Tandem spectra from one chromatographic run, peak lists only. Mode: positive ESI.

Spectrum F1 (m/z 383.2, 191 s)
{"msms": [[153.1, 7], [154.1, 9], [179.0, 7], [183.1, 9], [201.2, 9], [210.1, 27], [213.1, 10], [244.9, 9], [257.1, 8], [272.9, 7], [273.9, 7], [293.1, 8], [296.2, 9], [332.5, 7], [363.2, 7], [380.2, 14], [380.3, 8], [381.2, 10], [383.1, 9], [383.2, 100]]}

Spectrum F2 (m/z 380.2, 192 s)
{"msms": [[86.5, 3], [95.0, 3], [100.1, 4], [156.1, 4], [167.0, 3], [170.7, 5], [174.9, 4], [182.1, 7], [182.1, 5], [189.1, 4], [193.0, 3], [196.0, 3], [199.2, 3], [204.0, 4], [209.9, 3], [210.1, 83], [211.1, 15], [212.1, 9], [213.0, 4], [239.1, 4], [245.1, 4], [262.1, 3], [278.1, 3], [285.1, 3], [293.1, 3], [300.1, 4], [303.1, 3], [320.6, 4], [322.2, 3], [325.0, 3], [326.1, 4], [351.1, 3], [365.2, 3], [378.1, 3], [378.2, 4], [380.2, 100]]}

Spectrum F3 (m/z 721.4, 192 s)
{"msms": [[135.1, 6], [159.1, 6], [163.1, 12], [175.1, 11], [187.1, 8], [251.1, 9], [283.2, 12], [299.2, 7], [301.2, 16], [307.2, 5], [310.4, 6], [314.2, 7], [315.2, 7], [361.2, 100], [361.3, 5], [361.7, 6], [362.2, 51], [363.2, 6], [363.8, 7], [495.1, 7], [510.7, 7], [523.8, 7], [526.2, 9], [565.0, 7], [642.1, 8], [667.1, 7], [708.0, 6]]}

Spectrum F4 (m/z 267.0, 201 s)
{"msms": [[50.5, 5], [79.4, 3], [120.2, 5], [133.0, 3], [167.3, 4], [174.0, 4], [175.6, 3], [178.9, 3], [181.1, 4], [184.1, 3], [185.1, 4], [193.6, 5], [197.0, 3], [198.0, 4], [199.0, 3], [203.1, 3], [215.0, 3], [222.0, 3], [223.1, 3], [234.1, 7], [235.1, 29], [236.1, 5], [236.4, 3], [241.0, 3], [241.1, 3], [246.0, 4], [247.0, 35], [247.2, 3], [248.0, 6], [249.0, 3], [267.0, 100], [267.2, 3], [267.2, 3]]}

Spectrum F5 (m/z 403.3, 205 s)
{"msms": [[109.1, 9], [135.1, 10], [160.1, 9], [161.1, 18], [173.1, 9], [195.1, 9], [197.1, 37], [198.1, 11], [199.1, 16], [209.1, 23], [223.2, 9], [225.1, 21], [259.1, 10], [260.1, 9], [263.2, 13], [265.2, 9], [275.2, 13], [289.2, 15], [290.2, 10], [295.1, 13], [297.2, 9], [300.4, 10], [303.2, 13], [309.2, 14], [321.2, 23], [339.2, 20], [340.2, 11], [349.2, 29], [367.2, 92], [368.3, 9], [369.2, 10], [370.3, 9], [385.2, 100], [386.2, 13], [387.2, 14], [403.3, 12]]}

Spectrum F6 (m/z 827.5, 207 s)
{"msms": [[149.8, 1], [210.4, 1], [257.0, 1], [267.6, 1], [306.6, 2], [307.1, 1], [325.3, 1], [385.2, 1], [386.2, 1], [391.1, 1], [412.0, 1], [422.2, 1], [422.7, 3], [423.2, 2], [423.7, 1], [425.2, 100], [425.3, 1], [426.1, 2], [426.2, 31], [427.2, 5], [428.2, 1], [431.2, 2], [441.2, 2], [443.2, 2], [443.2, 2], [445.2, 1], [469.9, 1], [526.2, 1], [623.3, 2], [623.8, 3], [624.4, 1], [714.7, 1], [744.8, 1], [758.3, 1], [791.3, 1], [827.5, 10]]}

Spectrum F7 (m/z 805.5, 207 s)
{"msms": [[147.1, 5], [159.1, 3], [160.1, 3], [209.1, 4], [226.1, 3], [236.1, 4], [239.1, 5], [242.1, 3], [265.2, 3], [267.1, 3], [283.2, 4], [284.2, 3], [296.8, 3], [302.7, 3], [303.2, 3], [304.2, 3], [309.2, 3], [321.2, 13], [331.2, 6], [339.2, 21], [339.3, 4], [340.2, 9], [342.2, 4], [349.2, 14], [350.2, 5], [367.2, 47], [368.2, 18], [385.2, 46], [386.2, 22], [387.2, 3], [403.2, 100], [403.3, 5], [404.2, 30], [538.1, 3], [710.5, 3], [805.6, 4]]}

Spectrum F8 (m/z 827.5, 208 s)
{"msms": [[246.8, 1], [297.2, 1], [340.3, 1], [349.1, 1], [350.2, 1], [361.9, 1], [379.5, 1], [385.2, 1], [397.4, 1], [421.3, 1], [422.2, 3], [423.2, 1], [424.2, 1], [425.2, 100], [426.2, 33], [426.3, 1], [427.2, 5], [437.4, 1], [443.2, 4], [466.3, 1], [623.3, 3], [623.9, 3], [624.4, 1], [696.9, 1], [731.7, 1], [805.5, 1], [827.5, 11]]}

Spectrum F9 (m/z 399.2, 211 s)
{"msms": [[71.0, 1], [117.0, 1], [180.7, 1], [207.9, 1], [220.9, 1], [245.2, 1], [306.3, 1], [309.1, 1], [334.2, 1], [341.8, 1], [344.9, 1], [352.2, 1], [364.1, 1], [367.2, 1], [379.2, 2], [380.2, 1], [385.2, 1], [396.1, 1], [397.2, 1], [399.2, 100], [399.3, 1]]}

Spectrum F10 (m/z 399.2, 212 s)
{"msms": [[154.1, 2], [163.5, 1], [164.0, 1], [165.1, 2], [210.1, 2], [216.1, 1], [221.3, 1], [282.0, 2], [286.6, 2], [295.1, 1], [295.2, 1], [309.1, 1], [310.1, 1], [367.2, 1], [380.2, 1], [380.7, 1], [397.2, 1], [399.1, 1], [399.2, 100], [399.3, 1], [399.4, 1]]}

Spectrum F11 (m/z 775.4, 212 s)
{"msms": [[171.1, 4], [194.7, 4], [198.1, 4], [249.1, 5], [293.5, 6], [308.7, 5], [339.2, 5], [357.2, 5], [377.2, 3], [379.2, 7], [395.7, 3], [396.1, 8], [399.1, 5], [399.2, 100], [400.2, 35], [400.5, 4], [401.2, 8], [402.2, 5], [417.2, 38], [418.2, 7], [419.2, 4], [420.2, 4], [437.2, 4], [440.2, 3], [521.6, 4], [545.2, 5], [720.2, 4], [734.9, 4], [775.4, 26]]}

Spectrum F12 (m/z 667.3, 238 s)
{"msms": [[147.1, 2], [149.1, 5], [161.1, 8], [161.1, 3], [189.1, 3], [192.2, 8], [194.9, 2], [210.1, 8], [226.1, 4], [227.0, 3], [235.6, 3], [272.0, 3], [274.5, 3], [306.1, 3], [337.9, 3], [344.1, 3], [350.1, 3], [373.2, 6], [374.2, 4], [386.2, 15], [387.2, 3], [400.2, 10], [401.2, 4], [409.2, 4], [425.1, 3], [427.2, 2], [447.9, 3], [461.8, 2], [521.8, 3], [524.9, 3], [552.1, 3], [570.8, 3], [581.3, 3], [587.8, 3], [623.1, 3], [667.3, 100]]}

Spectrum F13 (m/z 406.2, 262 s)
{"msms": [[107.0, 1], [117.1, 1], [132.6, 2], [149.2, 2], [163.0, 1], [183.1, 2], [203.1, 2], [205.1, 2], [212.5, 1], [216.0, 1], [228.9, 1], [243.2, 1], [246.9, 2], [247.1, 3], [249.7, 1], [255.1, 1], [269.1, 1], [281.1, 2], [283.1, 2], [285.1, 2], [295.2, 1], [298.1, 2], [305.1, 2], [343.2, 1], [358.7, 2], [360.4, 1], [363.1, 1], [363.3, 1], [365.2, 2], [367.2, 1], [385.2, 1], [387.6, 2], [401.4, 1], [404.2, 2], [404.2, 2], [406.2, 100]]}

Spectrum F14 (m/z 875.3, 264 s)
{"msms": [[104.4, 5], [175.0, 5], [198.8, 4], [227.0, 4], [297.1, 4], [303.1, 4], [304.0, 4], [318.0, 6], [325.2, 4], [368.2, 7], [370.2, 6], [371.2, 4], [372.2, 4], [384.9, 5], [406.2, 5], [407.2, 5], [407.8, 4], [432.1, 30], [432.7, 4], [433.1, 15], [434.1, 18], [435.1, 9], [466.5, 4], [468.0, 4], [468.1, 100], [469.1, 22], [470.1, 51], [471.1, 24], [472.1, 16], [473.1, 8], [518.7, 4], [706.6, 4], [752.7, 4], [767.7, 4], [796.8, 4], [805.9, 5]]}

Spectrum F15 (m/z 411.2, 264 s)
{"msms": [[203.1, 1], [205.1, 2], [219.1, 1], [284.1, 1], [298.1, 1], [408.2, 100], [409.2, 81], [411.2, 2]]}

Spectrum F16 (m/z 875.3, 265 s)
{"msms": [[111.5, 5], [219.9, 5], [297.1, 5], [298.1, 4], [348.4, 6], [352.6, 4], [356.1, 5], [361.1, 7], [363.1, 4], [368.2, 4], [371.2, 6], [406.2, 4], [431.1, 5], [432.1, 28], [433.1, 9], [434.1, 19], [435.1, 5], [441.3, 4], [468.1, 100], [469.1, 23], [469.3, 4], [470.1, 58], [471.1, 14], [472.0, 3], [472.1, 19], [473.0, 5], [473.1, 7], [609.7, 4], [634.7, 4], [642.7, 5], [649.0, 4], [694.9, 4], [778.2, 5], [792.2, 5], [796.7, 4], [829.7, 4]]}

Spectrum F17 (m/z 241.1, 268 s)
{"msms": [[52.8, 5], [70.0, 5], [71.5, 5], [93.1, 4], [95.5, 5], [111.9, 5], [127.0, 6], [128.0, 5], [135.0, 4], [148.9, 6], [163.0, 5], [163.0, 14], [164.0, 7], [165.0, 5], [179.6, 7], [181.1, 5], [185.0, 5], [196.6, 6], [205.1, 6], [217.0, 5], [239.1, 5], [239.2, 6], [241.1, 100]]}

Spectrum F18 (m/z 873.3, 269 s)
{"msms": [[239.1, 8], [287.0, 8], [337.3, 7], [363.1, 8], [370.0, 8], [432.1, 28], [433.1, 8], [434.1, 21], [435.1, 6], [468.1, 100], [469.1, 16], [470.1, 59], [471.1, 21], [472.1, 5], [473.1, 9], [563.7, 7], [565.7, 7], [621.7, 7], [638.2, 7], [713.2, 8], [734.2, 9], [739.8, 10], [775.9, 8], [796.1, 9], [814.9, 7], [834.8, 7], [846.7, 7]]}

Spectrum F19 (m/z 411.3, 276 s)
{"msms": [[98.1, 6], [116.1, 6], [176.0, 8], [244.1, 6], [284.9, 6], [289.5, 8], [361.3, 6], [363.2, 5], [367.2, 100], [368.2, 59], [369.2, 12], [372.6, 6], [385.2, 26], [386.2, 18], [387.2, 7], [394.9, 6], [402.2, 5], [408.2, 14], [409.2, 18], [409.2, 5], [411.2, 6], [411.3, 13]]}

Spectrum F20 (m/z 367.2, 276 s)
{"msms": [[141.0, 3], [165.5, 4], [169.1, 4], [221.0, 4], [225.1, 3], [226.0, 4], [251.0, 5], [265.2, 3], [275.0, 3], [279.9, 4], [281.9, 4], [307.9, 3], [343.0, 5], [356.4, 4], [366.9, 3], [367.1, 3], [367.1, 3], [367.2, 100], [367.3, 4], [367.5, 4]]}

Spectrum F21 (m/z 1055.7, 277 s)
{"msms": [[165.8, 5], [367.2, 100], [368.2, 36], [369.2, 14], [370.2, 9], [370.7, 4], [371.7, 6], [381.0, 5], [385.2, 5], [385.2, 30], [386.2, 5], [388.5, 5], [408.3, 4], [462.9, 4], [498.0, 5], [509.1, 6], [521.3, 6], [608.1, 5], [640.8, 6], [653.1, 5], [690.5, 5], [695.5, 5], [707.1, 5], [709.5, 5], [711.5, 65], [711.8, 5], [712.4, 5], [712.5, 42], [713.5, 10], [714.4, 5], [732.5, 5], [777.5, 5], [881.1, 5], [883.6, 5]]}

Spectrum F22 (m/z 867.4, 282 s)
{"msms": [[437.2, 9], [453.2, 100], [454.2, 20], [455.2, 19], [456.2, 3], [457.0, 4], [457.1, 3], [736.2, 4], [769.6, 4]]}

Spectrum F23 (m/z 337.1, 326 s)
{"msms": [[113.0, 4], [133.0, 5], [135.0, 5], [191.5, 5], [195.0, 5], [202.6, 5], [273.5, 6], [303.3, 5], [306.9, 5], [315.0, 6], [322.2, 5], [335.2, 4], [335.3, 5], [337.1, 100], [337.2, 4]]}

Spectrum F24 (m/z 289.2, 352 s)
{"msms": [[100.9, 7], [135.0, 7], [164.9, 7], [177.0, 9], [191.1, 9], [203.9, 8], [220.0, 6], [221.0, 6], [233.1, 25], [240.9, 7], [251.1, 6], [253.2, 9], [261.5, 6], [267.4, 7], [274.1, 7], [289.2, 100], [289.2, 4]]}

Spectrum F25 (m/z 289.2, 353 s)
{"msms": [[102.1, 9], [151.0, 11], [152.2, 8], [161.1, 9], [177.0, 8], [177.9, 7], [203.9, 7], [220.9, 14], [226.0, 7], [233.1, 45], [234.1, 12], [246.4, 9], [267.1, 9], [267.1, 7], [287.2, 9], [289.1, 7], [289.1, 5], [289.2, 100]]}

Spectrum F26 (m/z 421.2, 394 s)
{"msms": [[135.6, 7], [147.0, 7], [194.1, 7], [218.9, 6], [221.1, 8], [243.9, 6], [265.1, 6], [267.0, 6], [288.9, 6], [301.1, 7], [321.1, 12], [321.2, 6], [323.2, 6], [357.8, 6], [418.3, 7], [419.1, 7], [419.2, 6], [419.3, 5], [421.2, 100]]}

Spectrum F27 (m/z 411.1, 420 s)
{"msms": [[108.0, 2], [146.2, 3], [180.2, 2], [205.9, 2], [216.9, 2], [218.9, 2], [288.1, 3], [314.9, 3], [327.5, 3], [338.4, 2], [343.2, 2], [348.2, 3], [355.7, 2], [362.3, 2], [371.2, 6], [396.2, 3], [410.9, 3], [411.0, 2], [411.1, 100], [411.2, 3]]}

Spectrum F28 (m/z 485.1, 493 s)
{"msms": [[144.1, 2], [220.9, 2], [227.0, 2], [236.8, 2], [263.1, 2], [288.9, 2], [327.2, 2], [368.7, 2], [383.1, 2], [400.8, 2], [426.9, 2], [443.3, 2], [447.0, 2], [447.4, 3], [481.3, 2], [481.8, 2], [482.3, 2], [482.4, 1], [483.3, 2], [483.6, 2], [485.1, 100]]}

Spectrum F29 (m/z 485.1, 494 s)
{"msms": [[194.9, 1], [227.0, 2], [240.8, 2], [243.9, 2], [277.2, 2], [316.8, 2], [352.8, 2], [367.3, 2], [375.2, 2], [408.7, 2], [436.8, 2], [441.0, 2], [444.9, 3], [482.8, 1], [484.9, 2], [485.1, 100]]}

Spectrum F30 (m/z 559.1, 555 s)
{"msms": [[159.0, 3], [201.0, 3], [223.1, 3], [227.0, 3], [273.2, 4], [288.9, 3], [293.7, 3], [301.2, 8], [302.2, 3], [318.5, 4], [352.9, 2], [372.4, 3], [373.1, 3], [404.8, 3], [472.8, 3], [485.1, 3], [492.1, 5], [515.0, 3], [519.7, 4], [548.6, 3], [558.8, 3], [559.1, 100], [559.3, 2], [559.4, 11]]}

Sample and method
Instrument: maXis
Preparation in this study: Compounds in DMSO at 10 mM, pooled from plate wells, analysed by LC-MS/MS on a maXis qTOF.
Material: pooled drug library compounds in DMSO
Extract: DMSO
Source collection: NIH clinical collection plate
Run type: standard
Study: FDA(Selleckchemicals) NIHcollectionIandII
